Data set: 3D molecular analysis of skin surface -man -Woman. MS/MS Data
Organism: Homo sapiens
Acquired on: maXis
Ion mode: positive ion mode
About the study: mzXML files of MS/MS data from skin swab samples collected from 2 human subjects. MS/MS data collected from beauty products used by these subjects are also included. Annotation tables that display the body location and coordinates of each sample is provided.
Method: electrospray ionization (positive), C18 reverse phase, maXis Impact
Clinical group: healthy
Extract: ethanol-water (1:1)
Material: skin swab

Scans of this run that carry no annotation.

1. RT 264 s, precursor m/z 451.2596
strong (>30%): 143.0869 277.1464 329.1014 335.1151 379.2084 393.2208 449.2507 451.2647
medium (5-30%): 191.9801 373.1786

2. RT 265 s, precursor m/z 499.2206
strong (>30%): 261.1092
medium (5-30%): 199.1273 217.9925 237.0828 436.1296 467.2883 484.2053 487.9703 497.2314 497.2983

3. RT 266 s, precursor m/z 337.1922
strong (>30%): 158.0809 165.0580 177.0300 193.1567 208.7794 222.1171 292.1757 308.3283 335.1859 335.2152

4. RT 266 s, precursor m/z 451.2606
strong (>30%): 119.0869 431.2719 433.2546 449.2495 449.4306 451.2638
medium (5-30%): 210.2458 351.2055 393.2304 449.3504

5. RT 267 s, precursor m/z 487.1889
strong (>30%): 325.1438
medium (5-30%): 98.0735 133.0635 145.0618 146.0328 238.1075 261.1068 326.1457 327.1456 421.1557

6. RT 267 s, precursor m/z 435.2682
strong (>30%): 277.1730 433.2199 433.2575 435.2699
medium (5-30%): 125.0547 202.1269 217.1383 219.2138 227.1315 251.1174

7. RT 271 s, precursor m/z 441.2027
strong (>30%): 92.9179 121.9868 143.1134 227.1378 243.0937 335.0610 335.2250 340.6547 438.2210 439.2386

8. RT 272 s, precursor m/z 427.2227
strong (>30%): 133.0994 171.1012 194.8675 209.1381 226.0981 267.1590 293.2284 407.0499 425.2187 425.2553

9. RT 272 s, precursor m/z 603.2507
strong (>30%): 261.1183 357.1189 365.1354 459.1075 593.8718 601.2591
medium (5-30%): 156.1179 272.1201 360.8749 365.2437

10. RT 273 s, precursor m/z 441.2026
strong (>30%): 106.0732 209.0531 218.0957 229.0616 262.1146 397.0371 409.2332 412.1535 436.6916 438.2819

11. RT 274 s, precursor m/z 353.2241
strong (>30%): 96.0909 156.1029 171.0361 179.0672 198.0028 207.0950 229.1850 235.2051 284.7394 351.2125

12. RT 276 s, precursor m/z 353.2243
strong (>30%): 353.2285
medium (5-30%): 119.0630 127.1152 151.1175 199.9989 205.1545 223.1684 226.2504 258.1113 351.2187

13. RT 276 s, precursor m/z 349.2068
strong (>30%): 349.2018
medium (5-30%): 168.0917 233.1125 263.1205 275.1223 280.1432 290.0906 295.2183 329.1195 347.1373

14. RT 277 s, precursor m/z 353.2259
strong (>30%): 351.2148 353.2308
medium (5-30%): 130.8971 171.0750 181.0862 197.1550 215.1806 257.0987 319.2186 335.1881

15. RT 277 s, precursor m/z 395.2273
strong (>30%): 99.0456 151.0441 213.1069 266.1413 274.0043 323.1422 332.9109 377.2239 393.1857 393.2369

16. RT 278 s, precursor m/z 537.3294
strong (>30%): 275.9752 520.7716 535.2495 535.3226
medium (5-30%): 241.0098 253.0558 427.8117 465.3079 493.2394 534.2337

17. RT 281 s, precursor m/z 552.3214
strong (>30%): 335.1757 549.3043 550.3051 552.3206
medium (5-30%): 93.8720 153.0470 169.0973 249.1104 549.1215 549.3506

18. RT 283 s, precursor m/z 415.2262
strong (>30%): 121.0630 177.0859 178.0619 182.0546 213.1158 300.0119 356.1302 384.1199 397.2071 413.2506

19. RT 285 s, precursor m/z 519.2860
strong (>30%): 319.1548 331.0833 384.2173 491.2209 514.2872 516.7004 517.2217 517.2653 517.2814 517.3142

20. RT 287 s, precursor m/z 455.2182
strong (>30%): 455.2224
medium (5-30%): 145.0817 229.1213 265.0933 279.1714 281.1432 287.1452 300.0906 366.1106 419.2947

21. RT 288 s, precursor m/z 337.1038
strong (>30%): 335.1813 335.2192 337.1041
medium (5-30%): 128.9914 135.0522 151.0613 153.1380 159.9081 167.1075 272.8821

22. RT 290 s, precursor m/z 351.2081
strong (>30%): 99.0854 121.0609 204.9412 211.0493 221.1161 227.0629 248.0876 291.1260 344.2607 349.1978

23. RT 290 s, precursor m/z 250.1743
strong (>30%): 87.1195 131.1024 149.0987 163.1486 166.0930

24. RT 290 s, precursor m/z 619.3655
strong (>30%): 260.1174 483.2870 513.6155 582.3124 619.3738
medium (5-30%): 162.0700 225.7930 268.1653 285.9264 464.2952

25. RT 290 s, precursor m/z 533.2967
strong (>30%): 143.1015 249.7989 255.8465 289.1698 293.1768 297.1336 359.2115 365.2325 457.2927 513.6516

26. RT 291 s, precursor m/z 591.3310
strong (>30%): 189.1149 287.1629 305.1465 365.1412 377.2274 510.9307 541.3372 559.2891 589.1621 591.3227

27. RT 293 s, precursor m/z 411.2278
strong (>30%): 98.1111 123.1150 147.0812 213.1160 336.2244 343.7328 357.0589 409.2147 409.2636 411.2335

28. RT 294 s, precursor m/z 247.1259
strong (>30%): 247.1297
medium (5-30%): 100.9404 105.0589 116.0872 156.9621 173.0123 187.1493 229.0164 231.1751 245.1056

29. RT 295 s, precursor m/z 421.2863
strong (>30%): 319.0981 325.1314 333.2043 337.2176 344.3565 365.1334 401.1963 406.2712 419.2376 419.2766

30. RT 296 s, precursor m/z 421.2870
strong (>30%): 96.0929 133.0993 171.1194 263.1563 279.1450 322.1701 330.0955 419.2061 419.2468 419.2792

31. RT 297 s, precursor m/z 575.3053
strong (>30%): 102.0492 251.0931 261.1078 337.1044 345.2210 362.2408 415.2400 457.2793 496.7813 573.2835

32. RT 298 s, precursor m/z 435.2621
strong (>30%): 276.2295 433.2567
medium (5-30%): 167.0690 181.0569 315.1389 325.2029 333.1581 357.2164 375.2156 433.2168

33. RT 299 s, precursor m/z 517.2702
strong (>30%): 76.9760 137.0547 185.0503 215.1369 242.9197 251.0963 340.0963 437.9524 498.4775 503.2570

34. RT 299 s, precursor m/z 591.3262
strong (>30%): 573.3311 589.2948 589.3316 591.3174
medium (5-30%): 223.0616 263.1110 317.1702 447.2606 555.3672 575.3588

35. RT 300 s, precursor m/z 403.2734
strong (>30%): 226.2166 270.2409 271.2486
medium (5-30%): 85.0071 97.1022 180.0834 243.1560 271.1949 305.2017 403.2742

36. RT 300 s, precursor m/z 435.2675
strong (>30%): 433.2596 435.2718
medium (5-30%): 216.2507 298.1428 335.1810 347.1838 376.2071 387.6620 419.2140 433.1714

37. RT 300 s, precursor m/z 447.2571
strong (>30%): 113.0641 139.0941 183.1034 201.1378 210.1219 225.0875 238.7715 240.2315 429.2473 445.2520

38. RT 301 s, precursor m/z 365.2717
strong (>30%): 104.9528 150.0698 187.2308 211.1503 245.0680 263.2175 286.1819 318.8455 363.2343 365.2768

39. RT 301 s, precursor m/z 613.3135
strong (>30%): 185.0882 293.2145 307.0996 345.1544 360.1377 426.2072 593.7742 595.2593 610.3139 611.3330

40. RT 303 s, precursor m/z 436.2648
strong (>30%): 168.0916 227.1344 238.1534 251.1212 280.1564 280.2097 319.1864 372.4252 433.2361 434.2614

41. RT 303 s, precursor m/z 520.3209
strong (>30%): 121.0606 213.1590 331.2024 344.1638 472.0630 501.2536 501.3040 501.7127 517.2924 518.3060

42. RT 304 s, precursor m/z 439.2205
strong (>30%): 107.0860 109.0620 158.8902 259.7830 354.0368 389.1794 395.1705 436.2809 437.2631 437.3049

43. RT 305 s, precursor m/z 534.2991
strong (>30%): 247.1002 282.8445 319.2112 335.1719 363.2145 380.1389 433.2652 518.3232 531.2426 534.2913

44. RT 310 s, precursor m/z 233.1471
strong (>30%): 133.9319 162.0572 183.1951 207.1666 211.0694 214.0029 220.7668 226.1130

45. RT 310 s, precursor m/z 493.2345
strong (>30%): 456.2035 491.2940 493.2345
medium (5-30%): 236.0790 362.1805 375.2544 413.1197 429.2453 477.2703 482.8361

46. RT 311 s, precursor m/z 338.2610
strong (>30%): 160.1173 217.1241 236.9761 283.8639 291.1907 295.2532 311.0436 319.1802 335.2180 336.2190

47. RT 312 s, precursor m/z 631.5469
strong (>30%): 109.0602 280.2628 298.2690 316.2841 326.1409 363.2005 419.2268 427.2317 629.3605 629.4678

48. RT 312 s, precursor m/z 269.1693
strong (>30%): 123.0752 159.1216 164.1213 223.1333 224.1423 231.1632 237.1876 240.1116 259.1458 267.1646

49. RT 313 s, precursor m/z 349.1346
strong (>30%): 151.0273 160.8233 256.8313 268.1458 293.1093 297.9749 345.8765 347.1473 347.2235 349.1378

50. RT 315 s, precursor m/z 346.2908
strong (>30%): 227.1987 228.1993
medium (5-30%): 209.1393 216.1073 229.7760 258.0924 262.1756 287.1390 295.1365 325.1456

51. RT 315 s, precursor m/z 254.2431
strong (>30%): 149.1302 157.2015 193.1237 206.0194 206.9375 223.2549 226.0561 227.8852 235.1624 237.1842

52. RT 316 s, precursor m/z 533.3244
strong (>30%): 119.0905 198.8860 267.8001 275.1259 335.1871 524.2197 530.6166 530.9616 531.2942 531.6141

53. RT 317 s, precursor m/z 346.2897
strong (>30%): 227.2025 346.2939
medium (5-30%): 106.0363 109.0663 185.1019 228.2005 232.1384 244.1934 248.1625 272.1266

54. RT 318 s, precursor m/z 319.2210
strong (>30%): 109.0996 139.1106 209.1480 281.1305 283.1497 300.2913 302.1912 319.2251
medium (5-30%): 281.1805 301.1826

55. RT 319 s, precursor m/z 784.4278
strong (>30%): 300.1568 307.0998 325.2067 440.2340 497.1278 547.3130 600.7498 625.7126 734.9066 781.9576

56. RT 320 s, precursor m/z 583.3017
strong (>30%): 583.3088
medium (5-30%): 175.0732 211.1010 267.0903 277.1332 399.2447 469.4420 564.2648 579.9890 581.3531

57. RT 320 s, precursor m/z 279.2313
strong (>30%): 277.1397 277.1758
medium (5-30%): 89.0451 197.0991 207.1377 209.1449 220.9381 221.1188 237.1472 277.2226

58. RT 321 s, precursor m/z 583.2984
strong (>30%): 583.3053
medium (5-30%): 111.0435 211.0287 213.0546 281.2002 397.2230 405.9899 538.0394 581.3246 581.3895

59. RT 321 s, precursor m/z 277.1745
strong (>30%): 277.1746
medium (5-30%): 84.8676 154.1222 155.0700 168.0324 170.9578 177.0883 211.1617 229.9961 275.1619

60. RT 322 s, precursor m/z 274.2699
strong (>30%): 256.2662 274.2732
medium (5-30%): 75.9440 91.0548 143.0895 211.2198 238.2599 252.1161 257.1564 257.2682
